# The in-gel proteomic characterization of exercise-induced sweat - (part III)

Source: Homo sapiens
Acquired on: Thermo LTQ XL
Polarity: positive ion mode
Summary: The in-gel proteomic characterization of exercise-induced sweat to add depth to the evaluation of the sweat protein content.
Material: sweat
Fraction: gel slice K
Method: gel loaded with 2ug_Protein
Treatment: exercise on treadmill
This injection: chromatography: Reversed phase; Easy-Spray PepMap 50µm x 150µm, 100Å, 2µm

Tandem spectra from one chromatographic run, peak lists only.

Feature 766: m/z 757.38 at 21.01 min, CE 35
```
(513.41 100),
(739.56 8)
```

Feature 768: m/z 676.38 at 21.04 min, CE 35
```
(240.17 18),
(243.20 15),
(258.21 52),
(270.03 49),
(276.24 41),
(288.06 33),
(371.16 14),
(373.17 14),
(389.33 56),
(399.21 16),
(401.24 27),
(417.29 14),
(484.46 14),
(485.32 14),
(494.24 20),
(502.30 61),
(512.29 40),
(530.51 29),
(628.49 19),
(640.44 15),
(657.74 33),
(658.59 100)
```

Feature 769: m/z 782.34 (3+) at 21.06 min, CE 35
```
(647.38 10),
(649.59 100),
(660.36 35),
(666.20 10),
(689.92 63),
(710.74 22),
(726.65 24),
(742.32 69),
(746.91 6),
(752.96 34),
(758.98 9),
(762.16 8),
(764.17 8),
(764.98 6),
(771.07 8),
(789.71 7),
(805.59 20),
(824.97 6),
(850.05 7),
(860.79 7),
(885.73 8),
(973.84 12)
```

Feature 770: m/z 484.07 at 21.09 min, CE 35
```
(184.00 11),
(200.08 18),
(232.09 23),
(234.04 10),
(258.05 24),
(273.11 12),
(304.08 11),
(306.99 21),
(323.14 49),
(334.14 14),
(337.23 10),
(354.24 11),
(367.94 10),
(375.07 14),
(377.10 37),
(393.09 42),
(425.09 20),
(453.31 13),
(465.38 47),
(466.20 72),
(467.15 100),
(474.83 19)
```

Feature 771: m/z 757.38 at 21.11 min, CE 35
```
(513.46 100),
(738.60 2),
(739.44 7)
```

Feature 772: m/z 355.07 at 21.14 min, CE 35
```
(226.18 4),
(267.07 100),
(270.07 4),
(284.33 3),
(284.96 15),
(297.01 5),
(298.19 4),
(309.04 13),
(326.13 3),
(327.12 3),
(336.36 6),
(337.13 24),
(338.16 4),
(339.08 4)
```

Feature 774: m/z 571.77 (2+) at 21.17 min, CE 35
```
(246.12 13),
(297.10 5),
(354.09 15),
(387.27 4),
(450.35 10),
(469.19 10),
(497.21 34),
(498.28 4),
(513.50 100),
(515.47 4),
(553.40 10),
(554.22 28),
(562.27 4),
(563.07 5),
(595.19 5),
(612.19 21),
(628.43 86),
(630.18 13),
(771.58 10),
(828.50 24),
(879.39 9),
(899.74 11)
```

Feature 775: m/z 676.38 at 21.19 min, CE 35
```
(240.13 18),
(258.22 48),
(270.20 41),
(276.19 38),
(288.04 26),
(373.17 12),
(381.20 16),
(383.22 12),
(389.35 46),
(399.15 20),
(401.09 30),
(417.03 13),
(484.35 16),
(485.35 14),
(494.28 23),
(502.31 59),
(512.33 41),
(530.37 28),
(628.48 13),
(657.39 14),
(658.44 100),
(659.37 14)
```

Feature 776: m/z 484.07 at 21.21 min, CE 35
```
(183.96 11),
(200.06 17),
(232.00 22),
(258.10 25),
(273.05 23),
(276.14 11),
(288.18 10),
(302.12 11),
(304.12 10),
(307.08 22),
(323.00 57),
(334.13 15),
(368.11 13),
(375.24 12),
(377.13 40),
(393.13 54),
(425.09 19),
(453.25 10),
(465.37 41),
(466.18 70),
(467.15 100),
(475.07 16)
```

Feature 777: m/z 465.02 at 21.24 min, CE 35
```
(256.09 3),
(332.20 2),
(429.09 3),
(445.11 63),
(446.99 100),
(448.07 29),
(455.41 3),
(456.42 4)
```

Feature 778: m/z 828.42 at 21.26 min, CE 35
```
(495.44 2),
(496.44 3),
(513.46 100),
(642.50 10),
(763.55 3),
(809.37 3),
(810.53 5),
(811.62 3)
```

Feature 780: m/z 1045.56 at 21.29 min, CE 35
```
(391.22 3),
(489.43 4),
(521.31 7),
(539.30 3),
(590.38 3),
(634.41 4),
(652.31 4),
(680.41 3),
(698.52 4),
(741.54 8),
(758.53 20),
(827.55 6),
(828.68 5),
(845.69 8),
(983.66 7),
(997.68 7),
(1001.71 32),
(1009.82 9),
(1010.69 8),
(1015.67 34),
(1027.67 100),
(1028.76 38)
```

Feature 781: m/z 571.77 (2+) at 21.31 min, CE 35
```
(246.25 15),
(297.14 8),
(316.16 5),
(354.16 16),
(387.02 6),
(450.33 9),
(469.24 8),
(483.15 8),
(497.13 24),
(513.44 100),
(553.69 26),
(554.43 11),
(562.87 7),
(595.22 7),
(612.18 22),
(628.45 61),
(630.32 9),
(642.47 36),
(771.51 11),
(828.59 26),
(879.40 10),
(899.57 14)
```

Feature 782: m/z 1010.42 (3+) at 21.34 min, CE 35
```
(495.38 3),
(513.50 9),
(840.31 17),
(869.33 8),
(894.28 10),
(942.98 4),
(961.98 81),
(963.72 3),
(992.67 7),
(1120.62 4),
(1158.33 82),
(1201.85 3),
(1231.21 4),
(1259.81 100),
(1314.80 4),
(1332.97 11),
(1340.32 10),
(1340.95 70),
(1396.02 5),
(1413.64 36),
(1414.24 15),
(1442.36 12)
```

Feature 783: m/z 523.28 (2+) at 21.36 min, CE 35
```
(238.19 6),
(270.20 4),
(376.27 3),
(379.79 15),
(405.60 9),
(414.35 100),
(415.03 2),
(423.35 30),
(489.31 4),
(504.85 6),
(505.45 28),
(514.32 9),
(590.41 13),
(661.59 3),
(758.58 23),
(845.58 13)
```

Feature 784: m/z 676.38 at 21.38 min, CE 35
```
(240.30 20),
(258.18 54),
(270.08 52),
(276.22 56),
(287.96 36),
(373.08 16),
(381.10 19),
(389.34 64),
(399.27 24),
(401.31 35),
(417.14 15),
(467.25 14),
(484.22 22),
(485.26 18),
(494.28 27),
(502.29 74),
(512.37 48),
(530.32 47),
(628.53 22),
(657.81 36),
(658.55 100),
(660.44 14)
```

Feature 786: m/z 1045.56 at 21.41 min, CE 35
```
(391.30 3),
(489.30 3),
(521.30 7),
(566.40 3),
(590.54 4),
(634.33 4),
(652.40 3),
(698.60 4),
(741.57 8),
(758.56 20),
(827.71 4),
(828.63 4),
(845.66 8),
(932.64 3),
(983.65 6),
(997.79 7),
(1001.68 31),
(1009.73 9),
(1010.66 9),
(1015.76 34),
(1027.64 100),
(1028.66 40)
```

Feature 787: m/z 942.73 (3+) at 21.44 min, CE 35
```
(747.61 11),
(756.09 2),
(772.58 11),
(801.64 7),
(835.24 2),
(840.26 56),
(841.39 3),
(850.28 5),
(871.12 3),
(888.36 3),
(889.09 7),
(894.30 79),
(895.91 2),
(924.57 9),
(925.53 8),
(1011.81 2),
(1019.14 4),
(1158.34 100),
(1213.41 7),
(1231.53 12),
(1259.78 12),
(1340.90 11)
```

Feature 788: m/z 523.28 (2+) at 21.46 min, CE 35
```
(238.16 6),
(270.11 4),
(370.73 2),
(376.31 4),
(379.80 16),
(405.60 7),
(414.37 100),
(423.34 28),
(489.40 3),
(496.60 2),
(502.96 3),
(504.76 5),
(505.51 29),
(514.36 11),
(590.39 12),
(661.63 3),
(758.56 24),
(845.54 13)
```

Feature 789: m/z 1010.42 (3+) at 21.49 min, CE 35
```
(495.40 10),
(513.36 31),
(840.30 21),
(869.20 6),
(894.48 11),
(943.01 6),
(961.96 98),
(964.67 8),
(982.64 11),
(991.96 6),
(992.74 15),
(1158.32 78),
(1231.41 6),
(1259.32 26),
(1259.99 100),
(1332.51 8),
(1340.15 7),
(1340.84 81),
(1413.65 54),
(1414.27 12),
(1442.09 6),
(1442.88 6)
```

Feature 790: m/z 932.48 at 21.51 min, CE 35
```
(359.27 5),
(391.34 5),
(503.25 7),
(521.48 6),
(539.41 5),
(566.46 5),
(698.55 8),
(723.27 18),
(741.55 18),
(758.57 18),
(827.62 7),
(884.62 14),
(888.70 31),
(896.36 12),
(897.45 15),
(898.51 7),
(902.15 11),
(902.75 39),
(912.16 6),
(914.00 27),
(914.76 100),
(915.64 50)
```

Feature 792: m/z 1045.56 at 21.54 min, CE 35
```
(503.41 3),
(521.35 8),
(539.44 3),
(590.46 3),
(634.53 5),
(652.58 3),
(698.47 4),
(741.52 8),
(758.56 19),
(810.57 3),
(827.62 5),
(828.68 4),
(845.56 9),
(983.64 6),
(997.74 9),
(1001.65 32),
(1009.72 11),
(1010.68 8),
(1011.68 3),
(1015.66 33),
(1027.68 100),
(1028.72 40)
```

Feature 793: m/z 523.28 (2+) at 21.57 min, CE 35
```
(238.11 7),
(270.19 5),
(376.21 4),
(379.78 16),
(405.58 11),
(414.43 100),
(423.40 33),
(460.15 3),
(489.34 4),
(503.00 6),
(504.77 10),
(505.37 27),
(506.09 7),
(513.83 4),
(514.53 9),
(590.43 12),
(661.53 4),
(758.52 26),
(845.59 13)
```

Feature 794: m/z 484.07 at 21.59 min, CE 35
```
(184.04 17),
(200.12 19),
(232.12 27),
(234.16 10),
(257.97 24),
(273.06 22),
(276.12 12),
(302.09 13),
(303.96 11),
(307.01 21),
(323.10 59),
(334.02 15),
(368.02 14),
(375.06 18),
(377.09 48),
(393.12 55),
(425.09 31),
(465.25 31),
(466.21 88),
(467.14 100),
(468.19 12),
(474.60 15)
```

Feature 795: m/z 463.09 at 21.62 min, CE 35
```
(256.00 2),
(429.13 2),
(445.09 100),
(446.44 11),
(447.13 67),
(448.11 23),
(455.58 2),
(456.56 3)
```

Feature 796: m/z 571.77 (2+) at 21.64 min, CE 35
```
(246.13 15),
(297.06 8),
(354.06 16),
(450.30 9),
(469.19 7),
(483.05 8),
(497.21 23),
(513.38 100),
(514.40 6),
(553.22 18),
(554.09 39),
(555.30 5),
(561.94 8),
(563.09 9),
(612.19 24),
(628.48 74),
(630.36 9),
(642.57 25),
(771.52 11),
(828.53 24),
(879.47 6),
(899.58 11)
```

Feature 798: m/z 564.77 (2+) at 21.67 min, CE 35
```
(246.20 17),
(258.14 6),
(297.12 10),
(354.19 10),
(443.34 12),
(466.22 6),
(467.13 8),
(483.15 24),
(513.39 100),
(546.47 10),
(547.16 29),
(554.67 6),
(556.10 6),
(581.31 5),
(598.29 19),
(616.28 11),
(628.44 88),
(752.28 6),
(757.59 12),
(814.54 27),
(865.36 13),
(885.56 12)
```

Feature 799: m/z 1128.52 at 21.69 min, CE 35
```
(513.40 100),
(999.60 6),
(1110.09 8),
(1110.70 71),
(1111.73 4)
```

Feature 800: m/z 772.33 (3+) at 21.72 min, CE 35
```
(576.33 2),
(647.39 4),
(673.92 4),
(679.90 100),
(680.81 3),
(755.95 22),
(756.55 8),
(791.81 6),
(805.43 4),
(834.97 11),
(835.59 6),
(870.78 12),
(906.04 6),
(906.66 2),
(1019.06 7),
(1019.70 5)
```

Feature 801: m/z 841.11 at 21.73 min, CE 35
```
(320.17 11),
(478.43 17),
(496.44 21),
(504.30 22),
(539.45 10),
(549.48 16),
(567.32 75),
(575.41 62),
(584.43 11),
(677.42 30),
(680.16 13),
(695.44 100),
(704.50 19),
(713.36 38),
(747.56 21),
(748.30 11),
(772.75 12),
(805.56 19),
(806.54 18),
(823.02 43),
(823.64 88),
(824.56 29)
```

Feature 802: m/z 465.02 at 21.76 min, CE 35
```
(355.13 2),
(421.20 2),
(428.81 4),
(430.11 4),
(445.10 38),
(446.26 17),
(447.11 100),
(448.15 29)
```

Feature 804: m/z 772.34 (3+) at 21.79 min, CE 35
```
(576.36 2),
(647.35 4),
(673.93 5),
(679.93 100),
(680.68 2),
(755.53 2),
(756.20 29),
(791.50 4),
(792.12 2),
(805.46 5),
(835.19 18),
(870.72 13),
(906.01 5),
(906.62 3),
(1019.30 12)
```

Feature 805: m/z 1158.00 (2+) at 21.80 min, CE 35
```
(756.18 4),
(787.41 3),
(805.48 7),
(870.88 2),
(906.05 4),
(1001.49 3),
(1010.09 8),
(1010.77 8),
(1019.31 100),
(1085.31 3),
(1098.65 7),
(1099.71 2),
(1140.63 2),
(1269.62 3),
(1492.77 3),
(1493.86 2),
(1510.84 39),
(1511.88 18),
(1581.91 4),
(1582.95 2),
(1668.77 4),
(1669.86 2)
```

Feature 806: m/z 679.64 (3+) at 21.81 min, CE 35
```
(227.09 4),
(298.20 6),
(369.16 3),
(438.13 7),
(509.32 7),
(527.39 4),
(550.04 7),
(575.41 3),
(668.09 6),
(707.60 3),
(747.28 6),
(756.17 100),
(791.73 18),
(834.95 21),
(835.63 12),
(841.61 3),
(861.82 3),
(870.75 21),
(897.29 7),
(906.28 57),
(970.85 8),
(1098.67 5)
```

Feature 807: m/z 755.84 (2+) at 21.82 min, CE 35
```
(396.28 30),
(413.30 19),
(504.35 19),
(549.99 19),
(575.48 22),
(618.81 18),
(627.57 14),
(678.90 23),
(683.05 71),
(692.12 19),
(704.51 22),
(707.45 15),
(737.89 36),
(738.66 33),
(807.44 22),
(841.56 19),
(936.57 29),
(1007.48 24),
(1098.65 100),
(1099.65 26),
(1165.60 21),
(1236.65 41)
```

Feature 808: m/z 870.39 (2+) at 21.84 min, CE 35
```
(413.24 3),
(504.33 3),
(575.53 3),
(624.42 3),
(683.03 6),
(704.47 3),
(738.30 3),
(747.26 13),
(756.10 100),
(782.67 5),
(788.73 4),
(791.61 19),
(841.50 4),
(852.48 11),
(853.19 7),
(1098.59 28),
(1099.79 4),
(1165.55 4),
(1236.63 6),
(1269.71 4),
(1394.70 3),
(1465.65 5)
```

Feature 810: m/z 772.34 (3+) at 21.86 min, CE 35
```
(576.29 2),
(647.37 4),
(674.01 5),
(679.95 100),
(680.95 2),
(756.19 31),
(791.67 7),
(805.46 4),
(835.23 18),
(870.74 12),
(906.26 9),
(1019.03 7),
(1019.75 5)
```

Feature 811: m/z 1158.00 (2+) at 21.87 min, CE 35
```
(756.06 3),
(787.51 3),
(805.46 6),
(835.28 3),
(870.66 3),
(906.07 4),
(1010.13 8),
(1010.76 8),
(1019.34 100),
(1085.37 2),
(1098.60 8),
(1099.60 3),
(1140.42 3),
(1269.68 2),
(1492.84 3),
(1493.83 2),
(1510.80 38),
(1511.88 16),
(1581.84 5),
(1669.00 5)
```

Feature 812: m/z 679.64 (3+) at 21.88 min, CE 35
```
(227.11 7),
(298.09 11),
(438.15 9),
(509.39 12),
(527.33 7),
(550.03 11),
(668.17 8),
(707.62 5),
(746.94 5),
(747.69 8),
(755.96 100),
(756.69 75),
(791.70 29),
(835.04 29),
(835.71 27),
(870.49 20),
(871.23 14),
(897.39 10),
(906.31 94),
(907.15 12),
(970.79 11),
(1098.66 6)
```

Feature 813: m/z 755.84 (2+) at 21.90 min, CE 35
```
(396.28 29),
(413.20 22),
(504.38 20),
(550.06 18),
(575.46 20),
(627.60 18),
(670.21 19),
(679.08 28),
(683.04 60),
(692.02 19),
(704.51 18),
(737.96 31),
(738.63 30),
(747.25 26),
(807.51 20),
(841.57 19),
(936.55 22),
(1007.51 27),
(1098.66 100),
(1099.67 27),
(1165.68 20),
(1236.65 35)
```

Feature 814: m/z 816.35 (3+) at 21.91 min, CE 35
```
(514.47 4),
(576.37 3),
(647.39 6),
(679.95 75),
(718.01 4),
(723.95 63),
(734.44 3),
(756.21 24),
(766.66 4),
(772.58 100),
(791.44 5),
(805.43 7),
(835.17 10),
(857.50 5),
(870.76 8),
(901.17 14),
(905.98 3),
(936.50 7),
(937.17 3),
(972.10 4),
(1019.35 8),
(1085.35 7)
```

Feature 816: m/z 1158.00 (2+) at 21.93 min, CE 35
```
(756.17 4),
(787.42 3),
(805.42 7),
(906.42 4),
(1001.40 3),
(1009.97 3),
(1010.63 15),
(1018.71 6),
(1019.38 100),
(1085.32 3),
(1098.69 9),
(1099.78 3),
(1140.81 3),
(1269.67 3),
(1492.77 3),
(1493.78 3),
(1510.23 5),
(1510.87 39),
(1511.84 18),
(1581.80 5),
(1668.91 5),
(1740.89 2)
```

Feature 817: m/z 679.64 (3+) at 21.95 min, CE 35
```
(227.08 4),
(298.16 7),
(438.23 7),
(509.34 7),
(527.24 5),
(550.05 7),
(667.65 3),
(668.44 3),
(747.37 5),
(756.21 100),
(757.08 11),
(791.44 12),
(792.13 9),
(835.36 37),
(870.73 20),
(897.00 3),
(897.72 5),
(906.02 37),
(906.74 33),
(970.48 3),
(971.27 4),
(1098.62 4)
```

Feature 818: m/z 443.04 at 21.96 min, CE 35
```
(155.96 6),
(178.07 2),
(200.02 34),
(232.08 10),
(234.10 4),
(265.02 26),
(266.04 100),
(323.07 15),
(334.02 3),
(336.18 11),
(384.14 3),
(425.32 8),
(426.14 39)
```

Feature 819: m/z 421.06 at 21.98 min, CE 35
```
(178.17 2),
(210.02 100),
(403.08 10),
(404.15 34)
```

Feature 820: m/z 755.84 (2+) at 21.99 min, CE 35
```
(396.29 26),
(413.20 20),
(504.44 17),
(575.46 21),
(618.94 19),
(627.56 17),
(674.15 17),
(679.07 29),
(683.20 49),
(692.08 16),
(704.50 18),
(707.54 16),
(738.31 50),
(747.29 31),
(807.51 18),
(841.55 20),
(936.48 24),
(1007.58 22),
(1098.64 100),
(1099.70 25),
(1165.63 20),
(1236.69 40)
```

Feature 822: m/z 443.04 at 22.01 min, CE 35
```
(156.05 6),
(178.07 3),
(200.05 35),
(232.03 10),
(234.11 4),
(264.98 28),
(265.99 100),
(323.14 14),
(333.97 2),
(336.15 12),
(384.06 3),
(425.33 10),
(426.09 39)
```

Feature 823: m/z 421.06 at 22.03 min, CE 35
```
(210.01 100),
(403.40 12),
(404.15 29)
```

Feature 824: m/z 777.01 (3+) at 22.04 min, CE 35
```
(576.43 2),
(647.34 4),
(678.69 5),
(684.68 100),
(734.39 2),
(763.20 32),
(798.72 9),
(805.44 5),
(842.21 18),
(877.76 14),
(913.41 8),
(1026.41 13)
```

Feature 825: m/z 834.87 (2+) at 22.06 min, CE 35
```
(413.25 2),
(575.49 2),
(679.07 2),
(683.16 5),
(691.98 2),
(704.48 2),
(746.98 10),
(747.65 6),
(755.98 100),
(756.61 14),
(817.05 3),
(817.72 4),
(1094.54 2),
(1098.63 14),
(1099.75 3),
(1165.66 4),
(1323.68 2),
(1394.69 3),
(1413.75 2)
```

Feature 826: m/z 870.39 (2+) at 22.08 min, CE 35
```
(413.16 3),
(575.39 4),
(624.39 3),
(683.21 5),
(704.45 3),
(747.28 13),
(754.57 3),
(756.10 100),
(782.72 4),
(788.48 3),
(791.65 18),
(797.72 4),
(841.57 4),
(851.99 3),
(852.85 15),
(1098.65 26),
(1099.79 4),
(1165.56 5),
(1236.62 6),
(1269.68 4),
(1394.66 3),
(1465.72 5)
```

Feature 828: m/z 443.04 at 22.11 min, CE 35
```
(156.04 5),
(178.09 3),
(200.12 33),
(232.05 9),
(233.98 4),
(265.02 27),
(266.00 100),
(323.06 15),
(334.16 2),
(336.12 13),
(384.07 2),
(425.98 46)
```

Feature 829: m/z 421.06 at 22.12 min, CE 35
```
(178.09 2),
(209.99 100),
(403.06 8),
(404.06 32)
```

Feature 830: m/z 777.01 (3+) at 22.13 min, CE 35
```
(576.42 2),
(647.39 4),
(678.67 5),
(679.88 2),
(684.64 100),
(763.20 30),
(798.49 5),
(799.10 3),
(805.43 4),
(842.18 19),
(877.79 13),
(913.07 6),
(913.69 3),
(1026.36 12)
```

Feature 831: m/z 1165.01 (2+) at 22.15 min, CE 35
```
(763.14 4),
(787.40 2),
(805.44 6),
(841.85 4),
(913.26 5),
(1008.42 2),
(1017.09 9),
(1017.69 9),
(1026.33 100),
(1112.66 6),
(1129.47 2),
(1146.95 3),
(1147.65 13),
(1148.65 3),
(1283.76 2),
(1506.84 3),
(1507.88 2),
(1524.84 41),
(1525.94 16),
(1595.87 4),
(1682.92 5),
(1683.99 2)
```

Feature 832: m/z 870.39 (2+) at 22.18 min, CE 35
```
(575.45 4),
(624.24 5),
(683.11 6),
(704.49 5),
(746.92 9),
(747.70 9),
(755.95 100),
(756.59 20),
(782.70 6),
(791.52 21),
(841.56 4),
(852.55 16),
(853.24 9),
(1036.59 4),
(1098.65 32),
(1099.71 6),
(1165.66 6),
(1212.61 4),
(1236.65 7),
(1269.69 4),
(1394.69 4),
(1465.78 5)
```

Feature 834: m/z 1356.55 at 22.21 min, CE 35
```
(473.34 15),
(588.39 8),
(731.56 8),
(748.49 17),
(861.53 11),
(884.51 8),
(981.37 15),
(999.34 20),
(1004.61 10),
(1021.68 15),
(1078.44 12),
(1092.65 20),
(1095.47 16),
(1096.52 16),
(1113.53 21),
(1210.62 7),
(1265.79 27),
(1312.60 10),
(1320.82 9),
(1321.69 10),
(1338.69 100),
(1339.77 35)
```

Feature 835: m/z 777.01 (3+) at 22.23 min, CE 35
```
(576.39 3),
(647.29 5),
(678.63 8),
(684.57 100),
(734.56 3),
(744.03 8),
(744.81 3),
(758.30 2),
(759.37 2),
(762.96 28),
(763.68 9),
(798.59 8),
(805.52 6),
(842.11 19),
(877.48 10),
(878.16 4),
(913.21 8),
(1026.28 11)
```

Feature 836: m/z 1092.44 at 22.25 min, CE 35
```
(358.25 43),
(473.35 90),
(505.27 37),
(588.51 29),
(618.27 29),
(717.34 27),
(731.47 23),
(735.36 34),
(741.34 20),
(748.45 51),
(760.41 20),
(814.35 33),
(831.50 36),
(832.45 86),
(844.46 21),
(849.34 56),
(861.52 64),
(1001.52 100),
(1057.59 32),
(1074.04 51),
(1074.69 70),
(1075.59 96)
```

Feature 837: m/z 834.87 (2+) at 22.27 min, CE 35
```
(413.26 2),
(575.50 2),
(683.03 5),
(704.58 2),
(738.18 2),
(747.01 10),
(747.66 6),
(755.99 100),
(756.62 16),
(816.76 4),
(817.51 3),
(1094.59 2),
(1098.63 15),
(1099.78 3),
(1165.59 3),
(1323.70 2),
(1413.81 2)
```
